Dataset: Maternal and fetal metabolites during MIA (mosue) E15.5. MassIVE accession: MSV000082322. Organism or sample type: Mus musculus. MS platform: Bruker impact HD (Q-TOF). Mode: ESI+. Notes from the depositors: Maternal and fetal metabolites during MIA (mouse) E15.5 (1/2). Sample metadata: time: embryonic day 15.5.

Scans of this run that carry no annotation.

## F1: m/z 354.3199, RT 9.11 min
354.3175  100.0
349.3093  15.7
333.3042  8.9
331.3036  85.8
330.3201  8.9
314.2982  10.5
314.1677  8.0
313.2914  38.6
285.2585  8.6
251.2042  8.3
121.0677  7.7
99.0732  8.9
99.0644  8.6
97.1042  11.4
95.0167  21.9
89.0412  10.5
78.0078  10.2
75.0245  15.1

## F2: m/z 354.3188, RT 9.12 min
354.3164  100.0
349.3143  24.9
332.3098  66.9
332.2751  11.4
331.3034  75.1
316.0767  14.2
313.2923  55.9
311.2918  10.7
301.1303  11.4
196.0656  14.2
131.9713  12.8
125.0637  10.7
117.0743  19.6
113.0776  11.0
91.0505  13.9
85.0634  10.3
78.0072  13.9
77.0066  12.1

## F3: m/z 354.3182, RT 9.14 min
354.3163  100.0
349.3172  12.2
332.3042  6.7
332.2614  7.0
331.3039  62.6
285.8143  7.0
233.1954  6.7
214.1743  7.2
188.0349  12.5
145.1100  9.6
140.9969  7.8
131.0910  23.2
127.0825  6.1
121.0274  9.0
117.0734  6.1
109.0498  7.2
97.0479  7.5
95.0177  9.0

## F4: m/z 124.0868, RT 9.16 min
124.0873  100.0
107.0632  3.3

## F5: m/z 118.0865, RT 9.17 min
118.0864  100.0
117.9730  10.8
116.9743  15.4

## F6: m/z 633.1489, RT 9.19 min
633.1478  100.0
631.5462  4.9
630.4490  9.5
630.3406  4.3
571.3758  7.7
565.2065  4.0
452.7293  4.0
430.9161  4.9
373.0994  5.0
372.1082  6.1
356.0514  4.3
299.0629  4.3
287.0014  5.3
263.7538  5.2
242.0930  5.8
239.9931  4.1
226.0503  6.5
166.9434  4.6

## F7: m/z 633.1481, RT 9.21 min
633.1499  100.0
631.4981  2.0
630.4490  5.5
608.0688  1.7
448.0309  2.0
402.9529  2.0
373.0885  3.8
372.0950  2.4
371.0984  3.4
357.1166  1.8
356.0789  1.7
355.0620  1.7
287.0081  3.1
271.1133  1.8
250.9302  2.1
228.0405  2.0
225.0649  5.1
86.0908  1.8

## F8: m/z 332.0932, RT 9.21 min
332.0947  100.0
330.2347  7.9
330.1533  8.7
314.0907  26.0
310.7791  8.3
296.0794  7.9
247.0966  12.1
240.2639  7.9
230.7342  14.0
229.0774  10.2
209.2271  7.9
164.0374  9.4
149.1311  9.8
123.0547  11.3
108.0434  9.1
92.0579  6.4
80.9430  7.9
77.0018  10.2

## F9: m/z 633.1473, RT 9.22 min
633.1503  100.0
631.4453  6.7
630.4488  7.8
571.3738  4.9
548.3210  2.7
514.3628  2.4
463.9826  2.8
449.1045  3.5
373.1042  8.6
372.0954  6.2
371.1092  3.0
357.0665  4.7
268.9980  2.3
226.9299  2.5
223.0647  2.7
204.1563  2.7
174.0034  2.6
121.1058  3.2

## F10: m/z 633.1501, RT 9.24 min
633.1471  100.0
631.4561  5.3
630.4492  22.1
630.3868  5.0
565.6152  3.5
517.1362  3.5
447.1123  6.0
447.0824  4.0
377.0863  3.8
373.1049  6.7
372.1090  3.5
371.0998  4.0
358.0789  4.8
357.0678  4.1
297.0776  3.8
295.1225  3.9
132.9798  3.5
104.1046  5.6

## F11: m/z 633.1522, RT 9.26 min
633.1498  100.0
631.4477  6.9
630.4785  12.3
630.4412  12.8
574.0184  7.9
571.3774  18.2
532.4048  8.5
487.2897  8.7
373.1075  7.9
356.0853  9.2
330.1625  7.7
305.0187  8.5
300.0577  10.3
295.0660  7.2
283.0553  6.7
270.8689  8.5
227.0424  12.0
115.0854  6.9

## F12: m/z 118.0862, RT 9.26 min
118.0860  100.0
105.0909  4.4

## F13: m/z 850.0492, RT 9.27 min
850.0429  36.2
809.0129  11.7
808.4150  5.7
808.0023  100.0
807.8988  7.7
753.1068  7.3
693.9951  5.7
676.0006  6.6
569.0468  5.5
452.9391  5.3
411.0330  6.6
366.1326  5.1
312.9207  6.2
282.2841  5.1
243.9469  6.2
229.9158  7.0
184.0708  36.3
130.9665  5.5

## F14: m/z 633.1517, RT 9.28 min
633.1444  100.0
631.4479  17.7
630.4473  17.0
598.3612  5.3
515.8602  4.2
493.9753  4.2
428.0086  4.6
373.1017  9.7
362.0263  4.9
326.0899  4.4
308.0841  5.6
287.0069  4.2
226.0689  5.6
225.0570  5.4
225.0360  4.8
216.9224  4.4
183.2099  4.4
146.9826  4.2

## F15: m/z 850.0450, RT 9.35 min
850.0397  31.1
846.8514  9.1
846.6064  8.4
841.5286  9.7
839.1506  9.1
808.9833  16.5
807.9971  100.0
807.8455  14.2
761.6199  8.7
664.8052  9.1
523.1432  10.0
466.2895  9.4
411.9274  9.1
335.2581  9.1
326.8791  8.1
237.9416  15.9
184.0756  14.6
155.0021  11.3

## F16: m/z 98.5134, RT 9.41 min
97.0104  100.0
95.9502  6.6
87.0049  11.0
83.9969  11.4

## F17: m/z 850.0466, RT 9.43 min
850.0491  62.8
847.5743  11.2
844.0248  12.0
832.5939  15.6
809.0296  24.0
808.0058  100.0
807.8979  22.8
807.0239  13.2
675.9789  15.6
661.6269  13.6
523.5556  11.6
321.2101  12.0
313.2699  14.8
257.0500  11.6
248.0692  15.6
185.1104  13.6
184.0761  39.2
181.0936  15.6

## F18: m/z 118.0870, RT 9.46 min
118.0867  100.0
94.9436  3.6
78.0135  9.8

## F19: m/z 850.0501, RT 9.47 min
850.0497  62.7
808.9944  17.7
808.0051  100.0
787.5425  9.8
740.3916  10.1
724.6830  10.4
677.0031  10.9
662.6140  10.1
598.2667  10.7
591.4058  13.3
543.9387  13.0
448.2794  8.3
227.1643  8.6
184.0756  18.6
165.0018  8.3
138.0546  9.5
126.0636  10.4
117.0872  9.8

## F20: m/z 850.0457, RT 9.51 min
850.0477  43.7
846.5538  10.7
809.0092  36.2
808.0009  100.0
675.9854  12.7
572.5020  11.4
543.9545  16.6
474.8641  9.4
472.9612  14.7
413.2599  16.9
299.8054  8.8
267.0737  10.7
266.9239  10.7
256.9615  11.1
247.1382  9.1
245.9413  10.4
184.0734  20.5
120.9668  8.5

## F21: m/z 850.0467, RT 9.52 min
850.0400  60.2
828.6259  12.0
808.9914  20.8
807.9935  100.0
807.9255  23.2
691.1191  9.9
655.9832  20.4
543.9548  15.1
541.9468  13.7
536.2072  9.5
451.9461  19.7
429.9432  11.3
422.2089  12.0
413.2740  12.3
354.7531  14.1
253.1906  10.2
246.9127  10.2
184.0723  36.3

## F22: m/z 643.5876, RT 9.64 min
643.5902  100.0
483.1489  10.9
475.3239  12.5
459.6795  11.7
423.2679  12.1
392.3084  38.7
391.2928  20.7
335.2207  10.9
288.9780  11.3
239.2330  10.9
171.0176  44.9
170.9950  10.9
169.0281  13.7
155.0137  29.3
154.0026  13.7
153.0026  19.5
137.0075  19.9
107.0384  12.5

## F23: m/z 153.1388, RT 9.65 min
153.1389  100.0
112.9702  6.8

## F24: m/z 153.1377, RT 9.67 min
153.1389  100.0
109.0759  15.8

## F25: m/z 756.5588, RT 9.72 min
756.5595  100.0
754.5528  0.7
754.3073  0.7
753.5321  2.7
502.3285  2.0
334.0490  0.7
307.1724  0.7
265.2862  0.5
264.2680  0.9
185.0762  0.8
184.0737  6.4

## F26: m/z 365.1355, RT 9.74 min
365.1347  100.0
363.2679  8.8
305.9374  9.4
298.8580  7.6
289.9024  7.2
209.0785  6.6
199.9616  5.7
184.8897  16.7
175.0589  8.8
153.9559  6.0
149.0925  7.9
95.0884  5.3

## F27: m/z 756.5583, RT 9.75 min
756.5598  100.0
754.5354  0.6
753.5303  1.9
503.3561  0.7
502.3445  1.1
185.0781  0.5
184.0734  5.4

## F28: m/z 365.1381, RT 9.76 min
365.1371  100.0
360.8251  9.0
357.7400  4.3
341.4069  7.7
300.8696  6.0
284.8113  6.7
272.8451  4.0
271.8899  4.0
227.9572  5.7
216.1796  8.7
205.8430  6.7
161.1606  7.4
158.9631  5.7
157.8881  10.0
99.1122  8.4

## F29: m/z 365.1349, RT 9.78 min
365.1379  100.0
360.2857  13.4
346.2407  11.0
343.8435  14.4
325.2721  9.1
321.2035  14.4
199.9622  15.8
184.8879  7.2
178.9999  10.0
166.9861  9.6
161.0177  13.4
126.0551  12.4
90.9770  11.0
81.0177  13.4

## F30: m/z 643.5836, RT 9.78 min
643.5842  100.0
602.4990  15.7
540.2271  17.5
407.2934  16.1
391.3051  37.2
350.7004  13.9
317.2204  13.5
309.0911  13.5
221.1047  13.5
184.8821  12.6
173.1054  12.6
171.0142  62.8
170.9960  22.0
168.0361  15.2
153.0037  22.0
137.0068  25.6
121.0140  13.9
103.0774  12.6

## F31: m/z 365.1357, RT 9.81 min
365.1366  100.0
363.3388  6.4
363.2188  7.2
307.2622  7.7
300.8865  8.1
255.2114  6.4
236.1066  5.1
226.9469  9.4
216.8580  8.9
199.9638  25.5
184.8884  8.9
158.9934  8.5
149.0211  10.6
135.1195  11.5
90.9777  13.2

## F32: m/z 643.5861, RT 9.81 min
643.5903  100.0
566.1662  6.4
526.6602  10.9
525.4337  9.7
462.8109  7.0
438.7173  7.0
400.1315  8.1
392.3173  19.8
391.3099  6.7
349.8615  11.7
328.7658  7.2
173.0800  11.7
172.0222  6.1
171.0121  22.6
155.0241  9.5
152.9935  6.7
140.0693  7.0
137.0089  16.7

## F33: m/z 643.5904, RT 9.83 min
643.5881  100.0
641.6788  8.3
640.4205  12.5
536.0783  8.3
407.2728  8.3
392.2960  8.7
391.3107  35.9
365.9944  11.9
340.0048  9.0
292.8549  10.6
251.0247  8.0
192.0239  8.0
174.0066  8.0
173.0095  19.2
171.0137  35.3
155.0187  17.6
137.0070  21.5
121.0147  23.7

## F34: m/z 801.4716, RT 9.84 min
801.4751  100.0
799.5889  6.6
799.5598  5.2
798.5176  4.8
797.5266  4.8
780.5049  6.5
779.5000  4.9
604.3500  5.3
603.3450  5.5
559.2628  4.5
419.2363  10.9
405.2279  10.5
221.1162  14.2
199.1350  4.9
184.0726  24.5
182.1289  5.2
181.1200  11.8
167.1050  5.2

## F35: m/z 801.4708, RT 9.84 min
801.4775  100.0
798.5958  1.7
798.5424  3.2
797.5165  2.3
781.4888  3.8
780.4968  4.3
779.4982  3.7
617.3708  2.5
603.3651  3.5
547.2576  1.8
419.2354  5.7
405.2286  6.1
397.2530  3.2
383.2403  3.2
221.1170  4.8
199.1309  3.9
184.0735  12.0
181.1241  4.0

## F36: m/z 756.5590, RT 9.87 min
756.5615  100.0
753.5137  5.1
753.1874  2.8
729.9324  2.7
657.3981  2.4
589.6283  2.3
552.3017  2.4
516.3062  4.3
502.3313  5.8
466.7353  2.3
326.8207  3.1
313.2607  2.3
184.0742  11.4
184.0339  4.7
173.1197  2.8
135.1023  2.6
108.0861  3.5
83.0817  2.4

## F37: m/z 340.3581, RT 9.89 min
340.3576  100.0
338.8322  0.9
338.3464  2.0
338.1172  2.2
305.8696  3.1
295.9251  2.0
226.0228  1.7
200.1217  2.0
198.1829  1.8
140.0672  1.7
125.1345  2.3
100.0776  1.6
88.0748  11.9

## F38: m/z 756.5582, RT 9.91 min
756.5608  100.0
754.5197  2.0
753.5355  1.9
712.8760  2.4
644.2446  2.2
598.4234  2.5
365.1330  2.5
244.1682  2.0
242.1549  1.9
236.9308  2.1
193.9839  1.8
190.0981  2.1
186.0729  3.7
185.0800  4.8
184.0740  12.6
137.0117  2.3
124.9969  1.7
102.0593  1.8

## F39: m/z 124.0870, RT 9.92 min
124.0863  100.0
96.0812  1.9

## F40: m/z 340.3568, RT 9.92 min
340.3587  100.0
338.3482  4.3
324.7893  4.6
310.8439  3.4
301.2109  5.3
297.1304  3.4
270.9003  4.3
262.2360  3.1
252.8694  3.1
219.0785  4.3
215.1547  6.5
210.8791  3.6
184.8890  3.3
147.0476  3.6
113.0782  4.3
100.0774  4.1
88.0732  10.7
83.0870  5.5

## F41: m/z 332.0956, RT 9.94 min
332.0932  100.0
330.2870  6.6
325.0456  8.1
314.0776  23.7
308.8333  15.7
289.2151  13.6
272.0767  10.1
252.0860  13.6
240.2733  18.2
234.0754  6.6
226.0714  10.6
215.8758  10.1
211.0581  10.1
195.1315  5.6
163.0010  11.6
162.9011  6.6

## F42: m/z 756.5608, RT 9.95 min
756.5596  100.0
753.5135  4.9
753.1285  2.0
677.0690  1.8
591.2678  2.3
545.8741  2.0
496.1348  2.0
392.2296  2.0
389.2547  1.8
339.2815  2.8
326.8120  2.0
299.2570  2.8
241.2062  2.1
205.0883  1.7
191.0750  1.9
190.9011  1.8
184.0737  7.3
182.9664  1.7

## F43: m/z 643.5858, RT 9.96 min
643.5876  100.0
623.2812  6.2
580.5710  7.2
529.8597  6.2
508.6751  8.2
391.3109  22.6
376.4349  7.4
363.8305  6.0
335.0308  6.0
221.0896  7.9
172.0157  15.9
171.0122  37.7
162.9064  12.2
153.0013  34.3
139.0054  6.5
137.0090  8.9
122.0130  14.9
121.0155  17.9

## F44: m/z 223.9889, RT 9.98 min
204.0306  19.0
201.9678  5.4
200.9720  100.0
171.0451  15.6
159.9428  6.8
156.9865  14.1
155.9771  39.0
149.0213  16.6
146.0599  9.3
143.9581  8.3
139.9910  9.3
139.0413  7.3
129.1003  12.7
98.0734  16.6
82.9447  9.8

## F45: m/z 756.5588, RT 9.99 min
756.5629  100.0
753.5356  4.5
753.4867  2.2
752.5261  1.7
742.5531  2.5
601.5249  1.7
595.2293  2.1
578.9776  1.7
502.3229  2.3
447.9621  1.8
419.8579  1.6
415.2760  1.7
361.0501  1.7
185.0816  2.4
184.0717  11.2
181.9885  1.7
126.0257  2.0
93.0701  1.8

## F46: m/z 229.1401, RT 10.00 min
229.1393  100.0
211.1310  4.3
204.9685  7.9
186.9797  15.1
184.8868  7.2
181.9662  9.2
168.0293  5.9
165.9597  9.2
145.9544  7.2
119.9766  8.6
95.0604  8.6

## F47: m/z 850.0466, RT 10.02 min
850.0578  45.3
808.9896  31.8
807.9957  100.0
756.6478  13.1
665.4755  10.9
623.2790  12.7
571.7496  10.5
563.9507  20.6
333.7614  10.9
247.0171  10.5
245.9347  13.1
243.0998  11.2
215.1570  12.7
213.1644  18.0
184.0758  45.3
167.1468  14.6
123.0799  10.5
87.0477  10.5

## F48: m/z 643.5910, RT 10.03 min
643.5937  100.0
601.1792  9.0
393.3025  9.6
392.3072  16.9
391.3072  76.4
317.9901  10.3
269.1387  11.0
256.1694  9.0
181.0868  10.3
172.0323  8.6
171.0130  39.2
155.0153  25.9
154.0076  10.3
153.0034  24.3
148.0594  9.3
137.0095  23.3
133.0851  9.6
121.0102  16.3

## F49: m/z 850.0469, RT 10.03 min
850.0389  40.6
847.8326  8.6
821.7092  7.1
809.0022  16.9
807.9939  100.0
691.5203  5.9
685.4031  8.8
683.1118  9.2
675.9843  13.3
543.9578  11.2
509.1871  6.9
449.3502  6.9
407.3362  5.9
380.1776  6.1
245.9386  6.5
184.9407  6.5
184.0702  14.9
164.9572  7.3

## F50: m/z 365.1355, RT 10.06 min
365.1351  100.0
342.8322  8.7
316.8308  7.0
305.1651  4.9
300.8795  8.4
298.8841  12.9
278.1738  6.6
269.8659  4.5
263.1778  7.3
201.1586  10.5
199.9587  6.3
184.8938  9.1
127.1475  8.7
118.9703  7.0

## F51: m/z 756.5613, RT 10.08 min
756.5598  100.0
754.5447  13.8
753.5185  4.2
753.2562  2.0
707.6104  1.6
649.8934  1.6
639.4616  1.4
617.5507  1.4
387.2182  1.5
378.2665  1.5
339.2971  1.7
307.2248  1.5
244.1780  1.7
236.1648  1.5
185.0726  4.6
185.0235  1.5
184.0731  28.9
87.0994  1.4

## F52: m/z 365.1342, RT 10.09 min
363.1666  50.0
346.3478  38.5
342.8231  46.2
298.3341  53.9
274.8836  38.5
262.8737  100.0
256.2313  38.5
224.0560  46.2
199.9677  67.3
184.8949  78.8
168.0601  67.3
153.9582  61.6
153.0575  53.9
138.0616  40.4
135.1142  40.4
85.0968  53.9
82.9486  40.4
80.9475  57.7

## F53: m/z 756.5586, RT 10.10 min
756.5608  100.0
754.5297  14.0
753.5254  2.7
621.4880  2.7
600.5853  1.8
598.5248  2.0
492.3332  2.7
479.9218  1.7
404.1006  2.2
339.3075  2.6
228.9593  1.9
204.0846  2.9
185.0784  4.9
184.8917  1.8
184.0725  41.4
124.9970  1.8
86.0964  2.3
81.0298  1.7

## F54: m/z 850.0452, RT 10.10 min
850.0491  35.3
845.8592  7.3
832.6007  7.7
810.0095  13.5
809.0071  14.5
808.0017  100.0
807.8779  6.8
463.3474  7.0
425.2313  6.2
352.2893  8.5
336.8956  6.4
297.2414  8.5
254.9665  6.8
209.1512  6.4
185.0783  8.3
184.0702  28.6
131.0861  8.3
111.0787  6.8

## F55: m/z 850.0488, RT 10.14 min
850.0573  52.0
846.6080  20.3
810.0209  14.5
808.9809  14.8
807.9928  100.0
777.9246  9.7
574.0410  11.9
543.9545  14.5
452.9637  10.6
319.9363  13.5
308.9929  9.4
284.8120  12.3
281.1456  14.8
210.9235  11.9
184.0718  29.0
175.1266  11.6
126.0282  12.3
113.1348  10.6

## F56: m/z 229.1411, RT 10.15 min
229.1427  100.0
212.1193  7.6
201.1468  9.5
188.1405  8.2
186.9801  5.7
165.9588  7.6
148.0912  7.0
142.9908  8.2

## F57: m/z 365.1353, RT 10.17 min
363.1755  44.7
356.3224  44.7
345.3595  55.3
327.3410  55.3
321.2180  100.0
320.8649  31.6
320.8334  71.0
305.1656  65.8
299.8585  92.1
298.8827  63.2
270.8824  63.2
237.2204  34.2
225.0122  60.5
187.0481  50.0
144.0662  57.9
142.0764  44.7
90.9763  84.2
76.0229  68.4

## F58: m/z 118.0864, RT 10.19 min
118.0854  100.0
85.0069  15.2

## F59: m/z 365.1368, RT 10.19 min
365.1322  100.0
362.9901  10.2
355.2469  11.6
350.3510  12.0
324.8100  23.1
298.8778  5.1
282.8214  7.4
252.8682  12.0
225.8741  6.0
210.9427  9.7
204.0849  15.7
194.0148  6.9
185.2152  12.0
176.0173  11.6
98.0833  11.6

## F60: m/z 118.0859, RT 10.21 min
118.0864  100.0
76.9332  4.5

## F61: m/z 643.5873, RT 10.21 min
643.5916  100.0
462.6797  9.8
425.1360  11.8
408.2981  15.3
392.3053  16.5
391.3109  62.0
332.0954  14.1
310.9242  9.8
302.1992  12.2
206.1036  10.6
188.9057  10.2
173.0158  19.6
171.0115  60.8
153.0038  29.0
138.9961  9.8
137.0111  10.6
121.0151  18.0
83.0920  10.2

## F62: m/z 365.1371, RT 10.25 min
365.1374  100.0
330.1800  8.2
300.1649  7.1
298.8659  8.5
293.2453  9.6
285.1598  13.2
273.8738  10.0
204.0900  7.5
166.9877  8.9
154.9587  5.0
151.0213  8.2
130.0905  5.0
117.9600  10.3
90.9766  9.6

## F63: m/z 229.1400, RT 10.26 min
229.1422  100.0
190.0970  6.3
189.1255  13.3
186.9429  5.2
159.9539  13.0
154.0575  8.5
153.1352  10.0

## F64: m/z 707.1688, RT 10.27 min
707.1689  100.0
705.5286  3.5
703.5620  4.4
533.3472  3.2
447.1139  3.3
446.1186  2.5
379.3097  3.5
372.6818  2.7
371.1055  2.5
357.0703  3.3
313.2644  2.7
284.7500  2.7
223.0827  3.5
204.0297  2.4
186.0833  2.9
184.8891  2.6
184.0752  4.1
93.0744  2.8

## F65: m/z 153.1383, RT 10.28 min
153.1397  100.0
139.0187  7.8
138.0715  6.2
133.9238  6.2
126.9724  7.3

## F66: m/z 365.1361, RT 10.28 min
365.1372  100.0
363.3171  11.3
336.8945  7.3
325.7992  9.1
322.3592  8.4
318.8912  7.6
306.3233  10.2
298.8867  8.4
289.9652  11.6
264.8743  13.8
252.8761  8.7
245.1513  7.3
237.0810  8.7
235.1321  8.7
201.0096  6.9
168.0456  14.2
157.0671  9.5
90.9755  13.8

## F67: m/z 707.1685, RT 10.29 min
707.1680  100.0
705.5887  6.5
705.4746  9.1
703.5598  4.4
687.9919  4.3
664.0716  4.2
622.0133  3.9
579.9837  4.4
566.4986  3.6
546.6405  5.1
536.0897  3.6
446.1468  3.7
379.3202  3.7
300.0603  4.0
241.9441  3.6
231.0962  3.9
184.0725  15.6
133.0526  3.9

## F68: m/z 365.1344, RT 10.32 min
365.1364  100.0
363.2943  7.6
363.2203  12.0
336.9030  8.9
293.0720  5.3
291.1185  8.0
288.8948  8.0
243.1045  15.1
212.9622  8.9
184.0612  11.1
182.9024  7.1
168.0134  6.7
161.0271  10.7
160.9712  11.6
105.0331  12.0

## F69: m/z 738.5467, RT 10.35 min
738.5489  100.0
736.6838  3.2
736.4672  2.7
735.5319  2.3
721.6877  1.8
682.4854  2.1
599.4882  5.5
598.4917  11.5
597.4885  27.0
559.4847  2.4
558.4872  3.4
519.6747  1.8
330.2755  2.6
311.2542  6.7
184.0722  12.7
168.0339  1.8
159.1152  2.4
133.1014  2.0

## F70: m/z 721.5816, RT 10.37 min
721.5898  10.4
719.5673  24.0
700.5649  10.1
557.5284  2.9
556.5319  7.2
539.5085  2.7
538.5131  11.2
537.5040  5.6
519.4879  4.0
385.2716  2.5
282.2784  3.9
266.2752  4.5
265.2702  19.9
264.2693  16.1
253.2693  4.3
252.2719  3.5
185.0760  6.9
184.0728  100.0

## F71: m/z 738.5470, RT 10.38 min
738.5495  100.0
736.5476  1.1
599.4893  1.2
598.4871  6.7
597.4855  13.3
597.3749  0.8
558.4871  1.3
485.3362  0.8
484.3228  1.7
330.2833  1.9
312.2634  0.8
311.2587  4.3
280.2593  1.0
257.1516  1.0
237.2195  0.9
203.1792  1.1
184.0726  2.7
120.0921  0.8

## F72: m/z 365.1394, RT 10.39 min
363.1802  45.7
320.8834  37.1
297.2393  51.4
293.9331  62.9
265.1408  37.1
246.0979  45.7
204.0903  80.0
201.9941  34.3
186.1911  62.9
184.8872  54.3
144.0635  62.9
126.0515  100.0
90.9764  71.4
82.9451  42.8

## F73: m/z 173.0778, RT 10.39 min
173.0799  100.0
150.0213  15.0
143.9524  10.9
132.0688  20.0
131.0820  8.6
130.0596  30.9
118.9425  5.9
114.9980  7.3
113.0710  10.9

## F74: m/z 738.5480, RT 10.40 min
738.5485  100.0
736.5233  0.6
599.4954  1.3
598.4955  5.3
597.4866  12.7
595.4783  0.7
576.4951  0.7
485.3224  0.7
484.3242  3.5
312.2637  0.6
311.2592  2.1
287.2394  0.6
237.2208  1.0
184.0749  3.6
137.0810  0.6
117.0933  1.2
109.1007  0.6
93.0720  0.9
